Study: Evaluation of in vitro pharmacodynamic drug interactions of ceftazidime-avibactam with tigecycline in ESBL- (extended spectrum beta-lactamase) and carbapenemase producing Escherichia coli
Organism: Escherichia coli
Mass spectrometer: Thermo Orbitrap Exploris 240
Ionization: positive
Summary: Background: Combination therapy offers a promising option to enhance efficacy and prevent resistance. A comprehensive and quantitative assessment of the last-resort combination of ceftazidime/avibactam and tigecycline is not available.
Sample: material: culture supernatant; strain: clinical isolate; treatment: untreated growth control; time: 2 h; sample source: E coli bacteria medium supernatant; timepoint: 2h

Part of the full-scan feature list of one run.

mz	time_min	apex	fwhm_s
305.134	7.91	9.0e5	8
398.168	7.91	8.8e5	6
148.097	7.91	6.8e5	8
461.260	7.91	6.4e5	5
245.149	7.91	5.2e5	18
405.213	7.93	4.0e6	13
546.313	7.93	1.1e6	5
143.118	7.93	8.1e5	6
440.214	7.93	6.0e5	8
364.198	7.96	8.6e5	13
378.169	7.96	8.0e5	5
598.330	7.98	1.2e6	10
320.181	7.98	9.8e5	8
90.055	7.98	7.9e5	19
277.118	7.99	3.9e6	6
357.213	7.99	3.5e6	8
535.251	7.99	2.3e6	6
879.455	7.99	1.8e6	8
336.159	7.99	9.9e5	9
674.350	7.99	9.1e5	9
206.102	7.99	7.6e5	5
352.153	7.99	6.1e5	11
104.070	8.01	5.3e6	6
290.171	8.01	4.4e6	6
175.108	8.01	2.7e6	8
227.655	8.01	1.3e6	19
185.092	8.01	1.2e6	6
346.197	8.01	1.2e6	4
229.118	8.01	9.4e5	17
385.219	8.01	8.9e5	4
70.064	8.01	8.8e5	13
344.145	8.01	8.1e5	6
447.245	8.01	7.8e5	4
430.172	8.01	7.1e5	8
294.145	8.01	6.4e5	8
398.134	8.01	5.8e5	4
324.166	8.01	5.8e5	7
129.102	8.01	5.2e5	8
217.082	8.02	4.8e6	5
192.086	8.02	3.2e6	13
267.101	8.04	8.5e5	12
285.047	8.04	8.4e5	10
177.043	8.04	5.4e5	10
338.050	8.05	1.0e6	9
713.066	8.05	9.9e5	10
711.069	8.05	8.2e5	10
283.050	8.05	5.3e5	10
74.060	8.07	1.1e6	6
340.047	8.07	7.9e5	10
305.134	8.11	4.4e6	6
187.113	8.11	7.6e5	10
247.111	8.11	7.5e5	11
182.048	8.11	5.8e5	5
263.139	8.13	3.7e6	11
277.085	8.13	3.3e6	6
463.185	8.13	6.9e5	6
424.208	8.13	6.1e5	7
295.165	8.13	5.6e5	10
186.124	8.14	5.0e6	4
130.050	8.14	2.8e6	6
187.110	8.14	2.2e6	3
257.149	8.14	2.1e6	11
185.092	8.14	1.1e6	7
359.265	8.14	1.1e6	5
187.114	8.14	7.9e5	5
279.170	8.14	6.4e5	13
281.149	8.14	6.0e5	11
165.054	8.16	9.3e5	9
447.245	8.16	6.4e5	6
211.144	8.16	6.2e5	11
344.181	8.18	6.5e6	6
72.081	8.18	4.8e6	4
230.150	8.18	2.7e6	8
253.118	8.18	2.3e6	5
148.060	8.18	1.1e6	9
320.181	8.18	9.5e5	7
267.109	8.18	9.2e5	5
199.108	8.18	8.5e5	7
531.277	8.18	8.3e5	6
258.108	8.18	7.0e5	5
305.113	8.18	6.4e5	6
292.129	8.18	6.1e5	9
322.139	8.18	6.1e5	5
207.080	8.18	5.4e5	5
269.161	8.19	6.3e6	5
174.087	8.19	2.4e6	5
169.097	8.19	1.3e6	7
401.287	8.19	1.2e6	5
410.203	8.19	8.9e5	4
291.097	8.19	7.3e5	3
225.123	8.19	5.6e5	12
279.131	8.22	6.0e5	5
82.945	8.24	6.3e6	4
174.014	8.24	4.9e6	5
184.980	8.24	3.0e6	4
252.967	8.24	2.0e6	4
309.988	8.24	2.0e6	5
242.001	8.24	6.8e5	4
388.942	8.24	6.2e5	6
548.827	8.25	1.9e6	9
682.805	8.25	1.9e6	8
616.814	8.25	1.5e6	8
684.802	8.25	1.2e6	8
284.910	8.25	1.1e6	9
377.976	8.25	6.0e5	5
445.963	8.25	5.7e5	5
624.846	8.27	6.2e6	8
702.862	8.27	5.0e6	7
770.850	8.27	2.8e6	6
828.808	8.27	2.1e6	8
838.837	8.27	1.8e6	6
296.009	8.27	1.4e6	8
818.779	8.27	9.8e5	8
298.025	8.27	7.6e5	8
896.796	8.27	7.5e5	6
820.776	8.27	6.7e5	8
194.022	8.27	6.5e5	8
556.859	8.28	7.0e6	8
692.834	8.28	4.4e6	8
760.821	8.28	2.9e6	8
176.066	8.28	1.9e6	8
162.050	8.28	1.4e6	8
64.016	8.28	1.2e6	14
210.050	8.28	6.9e5	8
886.767	8.28	6.1e5	7
160.034	8.30	3.9e6	8
294.939	8.30	3.4e6	8
354.894	8.30	2.4e6	8
750.792	8.30	1.4e6	8
312.040	8.30	7.4e5	8
478.843	8.33	3.3e6	9
546.830	8.33	2.8e6	9
614.818	8.33	2.5e6	8
480.840	8.33	1.9e6	9
395.078	8.33	8.5e5	7
740.763	8.33	6.9e5	9
742.761	8.33	5.9e5	9
410.856	8.35	4.6e6	10
342.868	8.35	2.6e6	7
470.811	8.35	1.7e6	7
538.799	8.35	1.6e6	6
344.866	8.35	1.5e6	12
536.802	8.35	1.5e6	6
604.789	8.35	1.4e6	10
606.786	8.35	1.2e6	7
672.776	8.35	8.6e5	9
674.773	8.35	8.4e5	9
664.744	8.35	8.2e5	5
662.747	8.35	5.7e5	5
732.731	8.35	5.5e5	5
319.171	8.35	5.5e5	5
373.096	8.35	5.2e5	7
402.824	8.36	2.5e6	7
400.827	8.36	2.5e6	7
468.814	8.36	1.9e6	6
392.795	8.36	1.8e6	6
460.783	8.36	1.4e6	6
528.770	8.36	1.2e6	6
327.090	8.36	1.2e6	8
458.786	8.36	1.1e6	6
423.269	8.36	1.1e6	6
332.840	8.36	1.1e6	6
334.837	8.36	1.0e6	6
445.251	8.36	1.0e6	5
596.757	8.36	9.8e5	6
526.773	8.36	9.5e5	5
586.728	8.36	8.7e5	6
594.760	8.36	8.1e5	6
404.821	8.36	8.0e5	7
457.253	8.36	7.7e5	6
479.235	8.36	6.6e5	5
274.881	8.36	6.4e5	7
520.738	8.36	6.4e5	5
530.767	8.36	6.3e5	5
654.716	8.36	6.0e5	5
588.725	8.36	5.3e5	6
472.808	8.36	5.2e5	6
206.894	8.38	2.8e6	7
208.891	8.38	1.8e6	7
390.798	8.38	1.5e6	6
256.821	8.38	1.1e6	6
450.754	8.38	1.1e6	6
324.808	8.38	1.1e6	7
385.049	8.38	1.0e6	8
518.741	8.38	9.9e5	6
382.767	8.38	9.4e5	6
394.792	8.38	8.7e5	6
440.725	8.38	8.5e5	6
322.811	8.38	8.3e5	6
254.823	8.38	8.0e5	6
508.712	8.38	7.8e5	6
516.744	8.38	6.9e5	6
452.751	8.38	6.9e5	6
442.722	8.38	6.7e5	6
576.699	8.38	6.6e5	5
462.780	8.38	6.5e5	6
252.132	8.38	6.0e5	5
448.757	8.38	5.7e5	6
384.764	8.38	5.5e5	6
264.852	8.38	5.5e5	6
305.108	8.39	3.3e6	9
314.779	8.39	1.3e6	6
430.696	8.39	1.1e6	6
432.693	8.39	1.0e6	6
316.776	8.39	8.2e5	6
312.782	8.39	7.8e5	6
490.652	8.39	6.1e5	6
434.690	8.39	6.0e5	6
258.818	8.39	5.8e5	6
500.681	8.39	5.2e5	6
198.862	8.41	1.0e6	6
196.865	8.41	9.3e5	7
363.067	8.41	7.6e5	8
86.096	8.42	4.4e6	6
230.150	8.44	3.8e6	11
435.271	8.47	1.0e6	7
242.150	8.47	9.1e5	10
72.081	8.49	4.8e6	5
164.920	8.49	1.4e6	19
263.098	8.49	1.4e6	13
313.124	8.49	1.1e6	8
247.108	8.49	6.9e5	4
261.046	8.50	8.8e5	6
297.189	8.50	7.7e5	15
352.153	8.50	5.4e5	6
219.071	8.52	1.1e6	6
320.119	8.52	9.8e5	8
401.177	8.52	8.5e5	7
90.055	8.52	8.5e5	16
150.058	8.53	4.0e6	6
298.137	8.53	3.1e6	7
379.195	8.53	2.4e6	6
344.181	8.53	1.1e6	6
142.938	8.53	7.6e5	22
226.155	8.53	7.0e5	87
129.102	8.53	5.7e5	6
276.155	8.55	3.8e6	7
173.128	8.55	1.0e6	6
194.102	8.55	7.3e5	6
364.198	8.55	6.6e5	7
291.093	8.55	5.3e5	12
166.086	8.56	6.5e6	12
72.081	8.56	5.3e6	5
283.126	8.56	3.3e6	11
201.123	8.56	1.2e6	8
403.175	8.56	1.0e6	7
351.166	8.56	7.7e5	7
289.090	8.62	1.1e6	10
317.182	8.62	7.8e5	8
150.058	8.64	4.4e6	6
414.198	8.64	1.6e6	9
317.110	8.64	1.3e6	6
458.333	8.64	8.5e5	10
610.319	8.64	6.4e5	14
436.180	8.64	5.8e5	9
209.089	8.65	7.0e5	6
424.208	8.65	5.3e5	6
188.111	8.67	3.8e6	6
277.118	8.67	6.8e5	6
150.058	8.69	5.1e6	7
70.065	8.70	6.6e6	32
133.032	8.70	1.1e6	34
269.150	8.70	6.1e5	8
217.154	8.70	5.9e5	35
187.110	8.70	5.5e5	5
401.287	8.72	4.6e6	11
189.123	8.72	1.6e6	21
459.256	8.72	7.9e5	13
120.081	8.73	1.7e6	21
269.168	8.73	1.1e6	10
559.296	8.73	8.2e5	7
269.147	8.73	5.7e5	11
237.090	8.75	4.8e6	8
117.074	8.75	2.3e6	27
269.170	8.75	1.6e6	10
447.245	8.75	6.9e5	7
72.081	8.76	6.1e6	14
227.655	8.76	7.7e5	21
223.155	8.76	5.5e5	10
270.158	8.78	2.4e6	9
364.161	8.78	2.0e6	8
251.150	8.78	2.0e6	28
445.229	8.78	8.4e5	18
110.070	8.78	6.0e5	10
604.269	8.78	5.5e5	10
276.137	8.79	1.1e6	11
391.237	8.79	7.6e5	7
233.149	8.79	6.7e5	40
268.127	8.81	1.3e6	6
346.197	8.81	1.0e6	9
133.105	8.81	9.9e5	35
282.142	8.81	9.6e5	7
246.144	8.81	9.3e5	8
366.163	8.83	3.4e6	6
260.160	8.83	3.1e6	6
86.060	8.83	1.1e6	7
133.069	8.83	1.0e6	7
424.207	8.83	6.8e5	6
276.211	8.83	6.6e5	34
415.162	8.84	1.7e6	7
216.134	8.84	1.0e6	9
145.097	8.84	1.0e6	6
393.180	8.86	2.6e6	7
269.111	8.86	2.0e6	6
197.090	8.86	2.0e6	7
285.167	8.86	1.5e6	7
192.086	8.86	7.5e5	7
228.170	8.86	6.0e5	106
275.207	8.87	4.4e6	34
120.081	8.87	1.6e6	12
263.139	8.87	9.8e5	137
431.250	8.87	7.3e5	10
245.137	8.87	6.9e5	7
558.287	8.87	5.8e5	10
104.053	8.87	5.2e5	37
227.100	8.89	2.3e6	7
339.166	8.89	1.2e6	17
159.113	8.89	1.1e6	9
182.081	8.89	1.1e6	26
289.187	8.89	1.1e6	12
317.182	8.89	1.0e6	8
410.192	8.89	9.5e5	13
541.345	8.89	7.8e5	9
272.160	8.90	8.7e5	9
489.290	8.90	7.4e5	13
86.096	8.92	6.6e6	12
262.141	8.92	6.4e5	13
521.281	8.93	4.7e6	6
253.118	8.93	3.2e6	15
91.058	8.93	2.8e6	8
543.263	8.93	2.0e6	5
299.100	8.93	1.0e6	6
148.060	8.93	9.4e5	7
281.113	8.93	9.2e5	7
488.286	8.95	2.7e6	15
332.181	8.95	2.3e6	6
354.163	8.95	1.3e6	6
511.237	8.95	1.2e6	14
592.318	8.95	9.5e5	4
426.245	8.95	8.0e5	14
359.250	8.95	5.9e5	12
251.141	8.96	4.2e6	14
559.380	8.96	3.0e6	10
176.091	8.96	1.5e6	6
250.144	8.96	1.0e6	15
94.062	8.96	7.4e5	10
329.181	8.96	5.8e5	11
651.356	8.96	5.7e5	16
305.108	8.96	5.4e5	14
225.126	8.98	6.3e5	12
122.100	8.99	5.1e6	5
122.116	8.99	1.5e6	8
74.060	8.99	1.5e6	18
87.044	8.99	1.3e6	11
261.090	8.99	9.0e5	6
393.249	8.99	8.2e5	23
397.221	8.99	6.4e5	9
443.224	9.01	2.0e6	6
360.262	9.01	1.4e6	10
373.281	9.01	1.3e6	24
296.066	9.01	1.3e6	6
334.139	9.01	1.2e6	9
465.206	9.01	1.2e6	7
519.229	9.01	1.1e6	6
348.176	9.01	8.2e5	14
291.097	9.01	7.7e5	8
302.182	9.01	6.0e5	11
123.078	9.03	6.2e6	11
228.418	9.03	1.6e6	10
144.063	9.03	9.1e5	11
539.281	9.03	5.3e5	14
489.255	9.06	4.4e6	7
521.281	9.06	2.5e6	5
717.522	9.06	1.2e6	6
575.303	9.06	1.1e6	6
344.181	9.07	6.5e6	6
337.148	9.07	3.3e6	7
382.250	9.07	2.2e6	8
336.191	9.07	1.3e6	13
442.229	9.07	7.8e5	8
323.132	9.07	5.7e5	9
436.240	9.07	5.3e5	6
673.423	9.07	5.2e5	10
129.066	9.09	4.5e6	9
244.129	9.09	1.2e6	13
421.255	9.09	1.1e6	6
596.303	9.09	6.4e5	18
341.122	9.09	5.3e5	10
72.081	9.10	3.7e6	8
384.174	9.10	1.5e6	16
531.276	9.10	9.4e5	6
685.349	9.10	5.8e5	9
308.124	9.12	1.9e6	8
332.331	9.12	1.5e6	149
495.217	9.12	6.9e5	4
216.142	9.12	5.6e5	51
70.065	9.13	5.2e6	6
363.195	9.13	1.5e6	13
304.299	9.13	8.8e5	81
287.103	9.13	8.3e5	13
